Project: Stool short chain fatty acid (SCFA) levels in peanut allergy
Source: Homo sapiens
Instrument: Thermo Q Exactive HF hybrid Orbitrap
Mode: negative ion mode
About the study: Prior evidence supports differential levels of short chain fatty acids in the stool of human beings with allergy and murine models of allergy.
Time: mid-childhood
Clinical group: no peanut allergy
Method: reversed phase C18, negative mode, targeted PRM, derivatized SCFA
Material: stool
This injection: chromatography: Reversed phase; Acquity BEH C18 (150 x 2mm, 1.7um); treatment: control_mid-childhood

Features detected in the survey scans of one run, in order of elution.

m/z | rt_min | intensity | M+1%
353.9583 | 6.25 | 1.0e4 | -
366.8744 | 6.25 | 8.8e3 | -
321.9421 | 6.25 | 7.2e3 | -
209.0117 | 6.25 | 6.4e3 | -
197.0808 | 6.26 | 6.8e3 | -
424.9111 | 6.26 | 6.6e3 | -
350.9233 | 6.26 | 8.9e3 | -
173.0445 | 6.26 | 7.2e3 | -
312.8752 | 6.26 | 6.2e3 | -
291.1095 | 6.27 | 8.7e3 | -
250.0464 | 6.27 | 6.8e3 | -
250.9152 | 6.27 | 6.3e3 | -
218.8733 | 6.27 | 6.3e3 | -
218.9574 | 6.27 | 6.2e3 | -
360.8575 | 6.27 | 9.9e3 | -
259.1184 | 6.27 | 6.8e3 | -
151.0389 | 6.27 | 6.8e3 | -
187.8878 | 6.27 | 6.4e3 | -
196.8938 | 6.27 | 6.1e3 | -
325.8617 | 6.27 | 1.0e4 | -
239.0920 | 6.27 | 9.0e3 | -
314.8734 | 6.27 | 7.5e3 | -
207.0113 | 6.27 | 7.2e3 | -
384.8747 | 6.27 | 6.3e3 | -
259.9090 | 6.28 | 6.7e3 | -
214.9526 | 6.28 | 6.6e3 | -
355.8549 | 6.28 | 7.1e3 | -
369.8604 | 6.28 | 7.1e3 | -
288.8583 | 6.28 | 6.4e3 | -
319.8888 | 6.29 | 7.8e3 | -
186.1126 | 6.29 | 6.4e3 | -
159.1015 | 6.29 | 6.3e3 | -
152.9242 | 6.29 | 6.2e3 | -
323.0993 | 6.30 | 1.5e4 | -
265.0303 | 6.31 | 1.1e4 | -
220.9232 | 6.31 | 7.4e3 | -
163.9403 | 6.31 | 6.7e3 | -
284.1409 | 6.31 | 8.2e3 | -
197.8071 | 6.31 | 6.5e3 | -
199.0016 | 6.31 | 6.3e3 | -
287.0783 | 6.32 | 1.4e4 | -
366.9302 | 6.32 | 7.5e3 | -
282.9494 | 6.32 | 6.7e3 | -
224.9025 | 6.32 | 6.4e3 | -
174.9954 | 6.32 | 1.7e4 | -
242.8747 | 6.32 | 8.0e3 | -
168.9476 | 6.32 | 7.9e3 | -
187.9409 | 6.32 | 7.0e3 | -
452.8714 | 6.32 | 6.7e3 | -
196.9211 | 6.32 | 6.3e3 | -
279.1095 | 6.34 | 1.3e4 | -
235.9892 | 6.34 | 7.7e3 | -
220.9232 | 6.34 | 6.4e3 | -
326.8791 | 6.35 | 6.8e3 | -
301.9179 | 6.35 | 1.6e4 | -
464.8686 | 6.35 | 7.3e3 | -
323.9000 | 6.35 | 6.9e3 | -
155.8729 | 6.35 | 6.9e3 | -
209.0117 | 6.36 | 6.6e3 | -
204.9659 | 6.36 | 6.2e3 | -
400.1107 | 6.36 | 7.0e3 | -
356.9404 | 6.36 | 6.4e3 | -
208.9161 | 6.37 | 6.6e3 | -
470.8856 | 6.37 | 6.6e3 | -
337.1151 | 6.37 | 1.5e4 | -
287.1134 | 6.37 | 6.2e3 | -
387.8759 | 6.38 | 7.7e3 | -
213.0761 | 6.38 | 6.8e3 | -
152.9243 | 6.38 | 6.4e3 | -
240.9242 | 6.38 | 1.1e4 | -
159.9807 | 6.38 | 8.3e3 | -
282.9493 | 6.38 | 7.1e3 | -
373.9047 | 6.38 | 7.1e3 | -
266.0779 | 6.38 | 6.6e3 | -
233.9175 | 6.38 | 6.3e3 | -
216.8885 | 6.39 | 6.7e3 | -
398.8861 | 6.39 | 6.7e3 | -
269.0486 | 6.39 | 6.3e3 | -
291.8742 | 6.40 | 8.5e3 | -
317.9216 | 6.40 | 6.5e3 | -
200.9972 | 6.40 | 6.3e3 | -
357.1374 | 6.40 | 6.2e3 | -
211.0968 | 6.40 | 2.3e4 | -
241.0687 | 6.40 | 1.2e4 | -
200.0095 | 6.40 | 8.5e3 | -
373.1323 | 6.40 | 7.1e3 | -
343.8932 | 6.41 | 8.8e3 | -
174.0843 | 6.41 | 8.5e3 | -
197.9222 | 6.41 | 8.2e3 | -
352.9118 | 6.41 | 7.7e3 | -
352.8729 | 6.41 | 7.3e3 | -
176.8162 | 6.41 | 7.2e3 | -
299.0954 | 6.41 | 8.9e3 | -
196.9210 | 6.41 | 6.6e3 | -
312.8752 | 6.41 | 6.6e3 | -
204.9659 | 6.41 | 6.2e3 | -
239.0531 | 6.42 | 2.1e4 | -
324.9422 | 6.42 | 7.4e3 | -
368.9190 | 6.42 | 6.7e3 | -
426.8478 | 6.43 | 7.3e3 | -
